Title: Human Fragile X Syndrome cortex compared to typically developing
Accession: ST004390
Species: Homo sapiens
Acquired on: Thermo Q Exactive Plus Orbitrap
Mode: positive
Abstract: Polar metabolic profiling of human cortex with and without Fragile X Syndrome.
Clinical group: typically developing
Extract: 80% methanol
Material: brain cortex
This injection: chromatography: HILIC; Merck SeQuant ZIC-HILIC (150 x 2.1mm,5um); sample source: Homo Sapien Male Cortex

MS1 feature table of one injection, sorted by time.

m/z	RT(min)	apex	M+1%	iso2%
710.505	10.29	2.0e5	-	-
766.775	10.29	1.9e5	-	-
128.071	10.29	1.2e5	-	-
241.155	10.29	1.0e5	-	-
150.027	10.31	1.2e5	-	-
352.117	10.31	9.3e4	-	-
265.112	10.33	4.6e5	21	-
621.443	10.33	4.3e5	-	-
122.071	10.33	2.5e5	-	-
298.052	10.33	2.3e5	-	-
710.363	10.33	1.9e5	-	-
130.086	10.33	1.9e5	-	-
115.070	10.33	1.4e5	-	-
241.082	10.33	1.3e5	-	-
114.128	10.33	1.1e5	-	-
286.958	10.33	9.3e4	-	-
130.123	10.33	7.9e4	-	-
127.039	10.36	2.7e5	-	-
158.045	10.36	2.3e5	-	-
269.077	10.36	1.6e5	-	-
225.016	10.36	1.5e5	-	-
207.005	10.36	1.3e5	-	-
465.051	10.36	1.2e5	-	-
471.085	10.36	1.2e5	-	-
187.000	10.36	1.2e5	-	-
213.160	10.36	7.3e4	-	-
709.791	10.38	4.8e5	-	-
287.087	10.38	3.4e5	-	-
709.648	10.38	2.1e5	-	-
828.254	10.38	1.9e5	-	-
124.041	10.38	9.3e4	-	-
284.961	10.38	7.9e4	-	-
242.642	10.41	3.7e5	27	-
298.187	10.41	1.5e5	-	-
618.074	10.41	1.1e5	-	-
124.087	10.41	9.0e4	-	-
140.995	10.41	7.7e4	-	-
206.152	10.41	6.8e4	-	-
766.697	10.43	1.4e5	-	-
163.054	10.43	9.0e4	-	-
111.044	10.43	8.6e4	-	-
147.065	10.43	7.0e4	-	-
322.090	10.45	1.1e5	-	-
212.085	10.45	7.3e4	-	-
828.422	10.48	1.2e5	-	-
664.740	10.48	1.1e5	-	-
432.368	10.48	1.1e5	-	-
208.982	10.48	9.1e4	-	-
712.293	10.48	8.5e4	-	-
323.145	10.48	7.7e4	-	-
370.073	10.48	6.9e4	-	-
89.071	10.48	6.3e4	-	-
185.111	10.50	5.6e5	-	-
215.154	10.50	3.0e5	-	-
94.066	10.50	1.8e5	-	-
156.158	10.50	8.9e4	-	-
120.102	10.50	8.7e4	-	-
159.149	10.50	8.5e4	-	-
205.086	10.50	8.5e4	-	-
118.123	10.50	8.3e4	-	-
262.140	10.50	7.9e4	-	-
291.082	10.53	1.3e5	-	-
144.066	10.53	1.2e5	-	-
352.135	10.53	9.5e4	-	-
300.192	10.53	8.1e4	-	-
244.082	10.53	7.6e4	-	-
212.212	10.53	5.7e4	-	-
262.092	10.55	5.0e5	13	-
142.948	10.55	1.4e5	-	-
304.161	10.55	1.2e5	-	-
122.027	10.55	9.8e4	-	-
313.064	10.55	8.6e4	-	-
374.156	10.55	8.3e4	-	-
140.037	10.55	7.6e4	-	-
96.045	10.55	6.3e4	-	-
111.056	10.55	5.9e4	-	-
711.936	10.57	2.1e5	-	-
664.540	10.57	1.0e5	-	-
152.071	10.57	8.6e4	-	-
714.559	10.57	8.5e4	-	-
158.129	10.57	7.6e4	-	-
158.165	10.57	7.5e4	-	-
204.148	10.60	1.4e5	-	-
424.084	10.60	1.1e5	-	-
276.155	10.60	1.1e5	-	-
172.108	10.60	9.4e4	-	-
146.081	10.60	6.1e4	-	-
188.176	10.62	2.8e5	-	-
766.777	10.62	9.2e4	-	-
203.140	10.62	7.9e4	-	-
712.007	10.65	1.6e5	-	-
169.097	10.65	7.2e4	-	-
316.285	10.65	6.3e4	-	-
203.143	10.65	6.1e4	-	-
261.200	10.65	4.2e4	-	-
157.134	10.67	6.5e4	-	-
179.991	10.67	4.2e4	-	-
283.019	10.70	2.8e5	-	-
305.001	10.70	8.3e4	-	-
172.116	10.70	7.9e4	-	-
83.086	10.70	5.4e4	-	-
636.145	10.72	5.7e4	-	-
309.166	10.72	5.1e4	-	-
214.099	10.74	8.8e4	-	-
118.065	10.74	8.6e4	-	-
177.123	10.74	7.1e4	-	-
118.091	10.74	4.4e4	-	-
145.134	10.74	3.7e4	-	-
307.083	10.77	4.4e5	24	-
260.197	10.77	3.1e5	-	-
102.128	10.77	1.3e5	-	-
220.925	10.77	6.7e4	-	-
122.089	10.79	2.6e5	-	-
635.142	10.79	1.9e5	-	-
754.960	10.79	1.4e5	-	-
172.170	10.79	6.3e4	-	-
143.154	10.79	4.8e4	-	-
86.006	10.79	4.5e4	-	-
203.223	10.82	3.4e5	-	-
238.038	10.82	2.8e5	-	-
232.165	10.82	1.3e5	-	-
250.051	10.82	9.0e4	-	-
664.807	10.82	8.6e4	-	-
331.113	10.82	6.9e4	-	-
692.297	10.82	6.1e4	-	-
83.015	10.82	5.9e4	-	-
201.973	10.82	4.7e4	-	-
76.076	10.84	3.7e5	-	-
259.092	10.84	2.2e5	-	-
271.143	10.84	7.1e4	-	-
161.980	10.84	6.3e4	-	-
128.954	10.84	6.2e4	-	-
260.020	10.84	5.5e4	-	-
105.074	10.84	3.7e4	-	-
146.165	10.87	3.3e5	-	-
203.007	10.87	1.4e5	-	-
301.043	10.87	9.3e4	-	-
660.054	10.87	8.7e4	-	-
664.742	10.87	8.6e4	-	-
248.076	10.87	6.6e4	-	-
299.085	10.87	6.1e4	-	-
100.025	10.87	5.6e4	-	-
103.956	10.87	4.8e4	-	-
755.051	10.89	1.6e5	-	-
129.139	10.89	1.2e5	-	-
125.038	10.89	1.1e5	-	-
754.869	10.89	1.1e5	-	-
375.223	10.89	6.7e4	-	-
164.930	10.89	6.3e4	-	-
243.186	10.89	5.6e4	-	-
285.069	10.92	2.3e5	-	-
182.165	10.92	9.5e4	-	-
711.865	10.92	6.3e4	-	-
159.157	10.92	5.6e4	-	-
193.134	10.92	5.1e4	-	-
110.060	10.92	4.8e4	-	-
140.131	10.94	4.4e4	-	-
113.071	10.94	4.3e4	-	-
80.050	10.96	6.5e5	7	-
298.187	10.96	1.7e5	-	-
188.116	10.96	1.3e5	-	-
184.181	10.96	1.3e5	-	-
779.608	10.96	6.5e4	-	-
161.096	10.96	5.8e4	-	-
271.054	10.99	1.8e5	-	-
219.170	10.99	9.4e4	-	-
755.142	10.99	7.5e4	-	-
213.095	10.99	7.4e4	-	-
179.126	10.99	6.9e4	-	-
146.081	10.99	4.8e4	-	-
245.077	11.01	1.0e5	-	-
466.014	11.01	8.3e4	-	-
144.102	11.01	4.6e4	-	-
114.055	11.01	4.6e4	-	-
249.072	11.04	5.5e5	8	-
152.057	11.04	5.7e4	-	-
241.180	11.04	5.1e4	-	-
712.293	11.04	4.9e4	-	-
259.021	11.04	4.4e4	-	-
218.150	11.04	4.4e4	-	-
779.515	11.06	9.4e4	-	-
988.292	11.06	8.5e4	-	-
744.861	11.06	6.9e4	-	-
103.087	11.06	5.4e4	-	-
444.032	11.09	4.2e5	13	-
933.552	11.09	2.2e5	-	-
988.937	11.11	2.1e5	-	-
284.197	11.11	2.0e5	-	-
884.893	11.11	1.9e5	-	-
989.056	11.11	1.2e5	-	-
269.211	11.11	9.4e4	-	-
101.060	11.11	8.9e4	-	-
840.300	11.11	7.9e4	-	-
74.098	11.11	6.0e4	-	-
341.003	11.11	6.0e4	-	-
277.199	11.11	5.3e4	-	-
256.263	11.11	4.7e4	-	-
884.523	11.13	1.9e5	-	-
295.059	11.13	1.5e5	-	-
241.155	11.13	6.4e4	-	-
